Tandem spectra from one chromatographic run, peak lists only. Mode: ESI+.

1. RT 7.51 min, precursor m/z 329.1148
mz,intensity
287.054,46
275.040,43
261.026,49
234.953,44
218.994,43
194.953,62
182.939,48
181.963,53
180.946,100
169.924,50
167.033,44
164.933,76
144.930,46
136.935,54
136.072,45
134.944,57
116.938,41
101.903,47

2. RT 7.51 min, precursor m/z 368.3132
mz,intensity
366.363,76
345.251,12
344.804,71
333.770,76
327.235,86
326.178,100
324.330,98
296.285,95
284.295,95
221.182,64
144.937,55

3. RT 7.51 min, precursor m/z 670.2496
mz,intensity
668.630,37
655.588,37
614.245,40
606.381,31
595.260,37
537.394,100
358.203,34
311.292,53
295.163,32
283.260,68
280.156,49
260.199,40
213.106,33
175.139,31
167.105,33
163.149,39
158.162,41
122.015,38

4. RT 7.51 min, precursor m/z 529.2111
mz,intensity
527.523,51
495.854,55
490.744,50
476.198,49
389.219,49
371.316,50
338.228,53
332.165,46
265.116,46
265.087,46
189.008,47
161.029,86
156.066,58
144.018,57
143.055,68
143.014,100
133.032,46
115.019,63

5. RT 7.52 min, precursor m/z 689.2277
mz,intensity
629.406,36
603.417,32
538.675,33
538.426,28
537.391,45
496.329,29
435.313,53
435.284,36
413.276,26
382.214,26
351.223,30
327.891,26
277.020,26
187.111,26
173.077,100
165.138,32
151.011,31
128.993,40

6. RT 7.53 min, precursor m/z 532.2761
mz,intensity
530.405,95
530.363,34
529.419,32
529.371,85
483.357,35
407.157,36
369.201,31
342.259,40
316.329,32
225.041,32
216.982,45
178.969,38
161.096,40
161.031,41
143.017,100
140.151,36
133.032,58
115.019,36

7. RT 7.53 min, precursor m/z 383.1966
mz,intensity
344.121,51
324.319,100
315.194,62
237.167,74
214.022,64
203.038,77
167.013,87

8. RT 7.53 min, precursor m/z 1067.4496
mz,intensity
898.528,12
555.355,26
554.368,50
553.366,100
552.428,20
551.883,14
551.417,15
551.351,14
551.318,15
549.394,12
537.398,31
494.530,13
396.366,15
339.118,14
336.915,13
298.348,15
263.864,12
128.957,12

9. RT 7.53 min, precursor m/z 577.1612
mz,intensity
575.387,100
542.363,46
521.411,35
515.235,39
469.335,32
466.237,33
409.146,34
333.239,42
289.162,38
282.279,37
246.123,41
242.958,58
241.956,31
240.958,71
196.950,34
170.932,32
134.949,33
105.069,49

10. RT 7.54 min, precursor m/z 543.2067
mz,intensity
541.412,46
541.372,70
540.400,100
539.383,44
463.173,52
335.102,46
331.219,44
331.108,53
329.128,44
254.969,45
250.180,57
221.078,49
217.111,55
209.046,46
198.983,43
182.948,52
158.801,59
107.965,49

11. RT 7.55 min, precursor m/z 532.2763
mz,intensity
530.439,34
486.328,42
473.354,44
463.207,35
460.794,38
424.485,42
282.095,37
216.976,35
201.131,41
198.969,34
147.041,38
145.021,42
144.020,50
143.016,100
142.948,42
123.097,41
115.020,43
104.996,39

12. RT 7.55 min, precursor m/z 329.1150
mz,intensity
273.041,45
218.990,56
208.974,50
198.966,44
186.942,48
184.974,50
180.949,100
178.961,52
178.942,48
178.921,44
167.005,49
164.938,46
160.935,45
154.944,45
146.925,46
144.934,72
134.939,83
104.912,48

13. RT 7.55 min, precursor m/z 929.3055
mz,intensity
926.635,11
793.240,12
629.297,11
538.395,15
537.391,40
443.084,11
419.347,15
417.183,31
416.194,21
415.682,11
415.186,100
414.434,12
397.421,11
371.205,13
283.343,12
271.060,12
172.117,69
172.055,13

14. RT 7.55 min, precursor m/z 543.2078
mz,intensity
541.397,68
540.394,100
539.923,38
330.132,33
252.869,33
232.992,44
220.987,35
220.006,35
218.995,49
217.985,32
209.045,43
204.968,50
202.984,45
190.939,32
182.940,32
178.944,36
165.967,35
162.935,35

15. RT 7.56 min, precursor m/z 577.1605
mz,intensity
575.382,58
574.395,20
539.854,22
476.151,19
411.126,31
409.141,26
377.219,18
371.827,24
334.203,19
269.153,21
267.094,18
261.210,22
242.959,20
240.958,100
196.942,22
184.882,22
176.935,18
143.010,23

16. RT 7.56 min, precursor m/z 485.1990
mz,intensity
483.554,71
482.351,80
476.198,69
469.417,51
449.255,76
439.342,51
419.709,49
393.017,92
389.077,88
329.164,76
297.321,61
256.063,55
244.048,49
142.938,92
141.960,100
125.116,84
125.014,86
112.080,82

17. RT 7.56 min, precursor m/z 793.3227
mz,intensity
791.520,59
773.593,59
584.385,70
538.409,81
537.447,57
534.913,83
534.439,100
461.303,79
367.174,67
366.214,73
295.128,79
279.091,59
277.181,94
237.887,71
235.117,59
219.065,64
181.009,87
124.052,86

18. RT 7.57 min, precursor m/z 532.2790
mz,intensity
529.412,16
529.375,27
529.339,16
496.338,16
387.238,12
244.116,14
211.060,12
209.012,15
193.062,14
179.001,14
163.022,12
161.032,22
145.014,13
144.028,12
143.016,100
128.957,12
115.020,15
105.000,13

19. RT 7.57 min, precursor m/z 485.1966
mz,intensity
442.925,75
437.168,64
416.129,25
371.251,66
359.240,91
309.174,93
301.889,89
294.172,84
287.273,73
264.932,43
263.072,11
224.960,75
208.853,100
195.122,89
182.936,70
142.935,66
124.994,70
108.040,93

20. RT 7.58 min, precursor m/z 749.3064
mz,intensity
747.599,69
747.494,94
746.554,76
707.840,69
663.014,90
650.909,90
571.372,84
539.397,88
538.408,67
537.417,98
537.328,88
471.152,71
365.152,76
331.244,76
326.045,94
310.126,100
240.973,88
184.877,71

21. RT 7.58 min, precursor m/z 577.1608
mz,intensity
575.425,43
575.347,23
574.402,31
574.116,23
573.374,30
521.338,26
517.347,24
468.237,33
459.369,27
411.143,24
409.151,49
309.930,37
243.119,31
242.960,91
241.965,23
240.961,100
222.956,30
177.826,41

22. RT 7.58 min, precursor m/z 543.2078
mz,intensity
541.390,94
540.402,95
516.359,44
331.097,38
329.128,61
329.096,57
275.188,39
252.968,100
230.993,60
219.056,43
219.005,43
218.983,46
216.985,40
207.885,48
203.981,39
170.987,41
162.937,61
155.054,43

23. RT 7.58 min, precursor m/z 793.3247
mz,intensity
537.399,100
537.254,63
534.549,73
487.189,57
459.701,64
450.801,61
369.176,78
366.207,55
332.110,58
317.927,60
310.245,64
299.057,66
287.162,70
282.139,61
281.050,60
279.111,78
221.002,85
192.140,55

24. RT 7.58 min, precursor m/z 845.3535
mz,intensity
842.573,40
802.590,43
785.585,43
734.531,50
733.479,54
673.445,53
564.944,39
537.398,100
508.189,39
391.283,42
340.894,44
332.089,41
305.176,40
301.899,45
280.090,40
218.100,39
207.104,41
173.995,41

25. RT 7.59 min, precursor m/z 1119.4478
mz,intensity
609.377,12
604.454,11
604.387,11
539.387,18
538.400,55
537.391,100
516.379,12
488.776,15
466.786,12
345.925,11
331.132,12
329.038,11
301.215,12
266.843,11
265.957,14
242.921,11
226.955,11
225.140,13

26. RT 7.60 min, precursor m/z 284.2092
mz,intensity
269.186,65
254.102,82
197.244,100
188.199,45
174.868,82
158.157,63
144.133,84
138.104,82
128.986,92
127.873,10

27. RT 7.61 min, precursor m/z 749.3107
mz,intensity
747.596,100
683.442,72
662.420,72
610.670,92
572.438,80
471.286,84
466.176,72
357.172,69
351.097,79
333.199,67
277.143,70
267.266,79
242.195,77
241.174,84
238.112,69
236.098,69
225.881,75
161.091,67

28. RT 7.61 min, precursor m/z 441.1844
mz,intensity
425.314,73
400.135,71
399.292,78
399.165,71
352.205,89
342.237,98
324.369,98
323.226,58
323.194,82
283.266,18
283.122,100
221.016,80
147.169,71
136.021,67
135.117,80
116.053,80
109.108,87

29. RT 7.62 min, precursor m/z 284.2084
mz,intensity
277.765,9
267.097,58
255.022,68
253.116,63
225.794,39
182.092,86
166.045,100

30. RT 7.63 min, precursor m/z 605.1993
mz,intensity
603.530,13
603.451,18
603.404,21
538.491,14
538.401,31
537.394,100
529.445,12
503.346,12
468.207,12
429.330,11
371.213,11
295.317,13
273.876,14
212.952,11
178.998,15
132.942,11
117.093,14
111.117,11

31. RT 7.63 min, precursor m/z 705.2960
mz,intensity
701.917,59
639.424,66
577.330,63
565.342,79
537.395,100
531.347,62
372.111,60
366.203,68
355.159,63
346.174,57
337.716,66
320.149,59
283.109,62
273.142,78
259.938,57
195.050,72
158.966,78
121.069,62

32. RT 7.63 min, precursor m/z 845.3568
mz,intensity
843.579,70
842.481,58
839.047,50
537.399,100
468.060,49
449.244,49
410.229,51
381.211,47
352.901,57
297.100,70
279.093,74
265.962,83
207.102,51
192.079,54
190.019,53
189.091,51
177.118,51
135.007,47

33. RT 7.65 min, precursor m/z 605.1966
mz,intensity
602.499,18
601.420,16
573.835,17
540.392,17
539.388,29
538.399,66
537.391,100
369.444,21
243.036,16
234.990,19
216.976,16
205.013,19
200.948,18
199.009,18
194.991,17
186.010,17
181.081,16
177.993,16

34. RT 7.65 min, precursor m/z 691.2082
mz,intensity
597.376,89
583.372,83
574.350,83
565.375,91
563.342,74
539.379,79
504.079,74
485.250,70
380.652,98
346.218,72
334.218,87
328.137,83
321.190,75
293.132,100
277.151,79
256.060,92
252.819,89
175.134,96

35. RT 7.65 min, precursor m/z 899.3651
mz,intensity
842.510,5
673.975,6
650.925,7
611.389,6
549.195,7
543.361,7
539.402,12
538.398,32
537.394,100
535.319,5
463.885,5
456.107,5
426.079,7
407.856,6
385.231,11
385.166,5
294.101,5
232.993,5

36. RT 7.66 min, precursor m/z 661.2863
mz,intensity
626.844,100
576.374,80
575.367,69
525.305,70
488.341,75
447.297,64
424.150,86
421.220,66
405.136,72
376.200,70
375.208,64
346.796,73
331.118,67
329.096,72
300.201,64
284.162,77
251.021,77
212.909,83

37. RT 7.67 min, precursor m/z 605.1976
mz,intensity
603.467,23
603.406,32
602.504,15
578.125,15
575.835,15
543.431,11
540.429,11
538.401,46
537.394,100
390.241,11
324.169,12
282.279,11
251.129,12
240.085,13
223.141,11
215.086,11
195.994,13
182.939,13

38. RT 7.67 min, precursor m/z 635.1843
mz,intensity
633.457,83
633.415,63
631.317,30
575.349,31
555.383,30
554.381,34
464.273,34
464.244,34
284.279,30
283.273,49
255.971,35
251.092,100
234.018,42
205.086,97
187.074,43
161.054,30
145.066,32
139.077,31

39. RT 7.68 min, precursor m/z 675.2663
mz,intensity
671.952,20
655.885,19
623.714,20
589.435,19
539.365,18
538.402,36
537.393,100
537.269,20
454.201,24
379.690,19
371.156,19
247.131,39
247.005,19
234.962,21
221.189,18
184.884,35
173.133,19
122.092,24

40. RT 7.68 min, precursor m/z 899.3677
mz,intensity
646.434,12
618.367,11
539.401,32
538.397,54
537.395,100
536.286,15
465.562,13
443.349,15
390.221,15
388.282,12
385.235,15
385.174,11
384.217,11
383.305,13
352.116,15
319.249,13
184.892,23
143.012,12

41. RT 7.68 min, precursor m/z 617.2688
mz,intensity
596.992,34
584.656,27
578.333,45
577.328,65
545.340,26
411.148,35
409.147,57
393.168,29
366.104,26
335.212,38
293.166,28
279.168,25
251.025,26
241.966,26
240.961,100
213.097,29
188.930,25
180.966,25

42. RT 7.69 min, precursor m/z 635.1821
mz,intensity
633.440,26
632.437,61
631.441,26
577.346,28
576.350,35
575.364,61
525.250,25
463.225,30
357.093,24
311.066,24
283.257,34
269.102,28
251.089,100
233.077,31
222.018,25
211.096,70
205.086,74
187.072,45

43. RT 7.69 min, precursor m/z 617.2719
mz,intensity
579.324,35
577.334,85
537.379,33
409.156,67
409.149,63
351.183,32
329.099,28
293.968,30
250.155,34
242.956,78
241.956,42
240.961,100
240.757,27
231.002,32
204.986,33
179.035,29
151.082,27
129.985,29

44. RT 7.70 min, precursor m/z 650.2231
mz,intensity
648.413,35
592.390,37
591.398,62
590.400,37
569.420,43
530.378,39
527.812,32
509.418,32
480.299,32
478.266,49
401.275,26
397.282,31
396.270,94
370.654,28
306.134,25
284.149,100
137.057,26
131.083,31

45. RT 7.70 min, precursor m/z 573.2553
mz,intensity
571.577,67
569.286,72
562.450,79
533.846,72
515.330,68
485.162,72
464.313,74
413.256,75
409.150,72
403.199,75
372.664,70
371.156,67
331.100,96
314.170,68
251.090,100
238.155,74
205.083,68
163.086,91

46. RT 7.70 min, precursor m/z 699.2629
mz,intensity
697.400,79
664.435,52
537.373,53
497.816,60
435.343,53
384.053,56
375.289,51
370.232,53
345.193,55
325.151,64
312.303,52
305.089,51
268.165,48
261.165,54
249.161,54
226.958,57
216.920,51
158.964,100

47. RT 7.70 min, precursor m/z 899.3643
mz,intensity
895.614,9
539.401,10
538.395,29
537.398,100
536.890,9
483.852,9
410.401,10
388.246,9
385.232,14
330.036,9
311.298,9
309.850,8
269.863,10
257.930,9
189.172,8
184.888,9
158.969,9
136.005,10

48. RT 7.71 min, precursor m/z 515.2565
mz,intensity
513.425,6
449.340,6
422.344,8
362.222,6
219.006,6
175.962,6
172.113,6
161.024,13
144.019,10
143.016,100
133.031,16
122.037,7
116.053,7
116.021,6
115.021,37
106.998,6
105.000,12
100.041,6

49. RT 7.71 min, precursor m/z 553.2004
mz,intensity
551.687,25
551.638,23
551.348,100
550.624,51
550.342,38
549.847,18
439.222,36
438.225,17
433.240,18
431.357,22
368.190,19
215.080,20
207.063,21
186.083,19
185.085,29
179.073,17
167.064,16
158.969,19

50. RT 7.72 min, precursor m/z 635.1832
mz,intensity
633.416,42
632.424,44
575.355,56
523.262,18
404.209,18
325.166,24
311.294,20
307.158,19
270.109,21
269.100,52
251.090,100
233.085,97
211.093,21
209.076,17
206.094,19
205.085,61
191.072,17
187.074,46

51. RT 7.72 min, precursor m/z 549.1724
mz,intensity
494.270,43
489.320,38
485.271,40
479.257,38
437.217,95
428.357,40
321.120,50
225.074,87
216.917,38
208.069,65
207.091,53
207.062,60
193.063,45
185.082,100
180.089,40
167.072,41
151.070,68
133.064,44

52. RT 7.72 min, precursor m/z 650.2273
mz,intensity
648.428,44
648.372,31
647.442,34
590.395,100
569.445,32
568.428,39
456.286,38
396.270,78
393.313,32
286.161,57
284.150,50
245.122,32
187.154,37
165.048,57
138.088,44
132.996,33
122.019,30
121.056,33

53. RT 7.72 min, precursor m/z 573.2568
mz,intensity
542.345,67
514.404,60
463.246,84
463.130,77
461.314,56
415.257,79
403.215,100
350.189,73
348.187,60
316.892,57
297.095,69
281.761,67
251.100,69
247.108,60
240.961,66
222.956,69
178.051,70
111.117,69

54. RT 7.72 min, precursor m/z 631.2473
mz,intensity
629.414,75
585.440,48
575.353,50
572.392,65
570.535,49
569.381,66
520.287,69
515.330,63
403.191,49
323.158,77
308.153,49
289.148,47
288.192,48
252.098,57
251.090,100
233.081,81
224.164,59
205.084,57

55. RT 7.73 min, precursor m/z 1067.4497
mz,intensity
842.146,11
555.364,16
554.375,45
553.370,36
552.361,32
551.371,45
551.339,20
550.339,38
549.334,100
540.377,11
537.391,36
519.826,11
438.227,11
434.152,13
355.035,11
346.799,10
313.190,14
225.073,13

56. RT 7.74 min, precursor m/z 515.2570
mz,intensity
475.105,5
404.243,4
381.289,5
341.251,4
215.127,3
184.882,6
163.146,3
161.026,10
145.013,11
144.021,7
143.016,100
142.917,4
133.033,15
124.838,3
123.123,4
115.022,15
105.003,18
96.869,4

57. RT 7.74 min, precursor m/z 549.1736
mz,intensity
490.309,19
489.312,37
437.209,40
378.199,20
377.200,30
321.125,18
281.140,21
226.078,29
225.073,100
208.068,20
207.062,79
198.082,22
193.051,18
189.052,58
179.069,35
161.059,44
151.076,38
133.064,45

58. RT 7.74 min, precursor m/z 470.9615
mz,intensity
394.154,4
319.722,5
286.038,8
268.009,4
256.194,4
208.086,4
190.069,4
187.116,4
180.043,4
174.108,10
173.119,19
172.116,100
171.797,4
153.038,5
146.003,4
128.144,8
116.052,35
107.974,4

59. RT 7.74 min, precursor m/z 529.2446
mz,intensity
378.198,33
303.693,32
283.268,30
273.320,32
225.075,100
212.058,31
208.069,37
207.059,34
189.055,42
179.071,37
163.069,37
161.058,82
161.026,34
152.079,38
143.017,60
133.064,58
117.086,29
104.996,40

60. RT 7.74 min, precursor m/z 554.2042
mz,intensity
552.352,58
551.627,84
551.357,100
522.794,41
520.321,42
493.328,41
491.323,58
313.177,64
310.238,40
227.100,53
226.086,50
225.074,41
197.060,48
196.141,45
133.094,49
133.062,43
107.974,41
105.065,45

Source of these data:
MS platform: maXis
Method: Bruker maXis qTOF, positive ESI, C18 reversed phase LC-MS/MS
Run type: standard
Material: natural product library compound MLS001158986
Project: NIH Natural Products Library
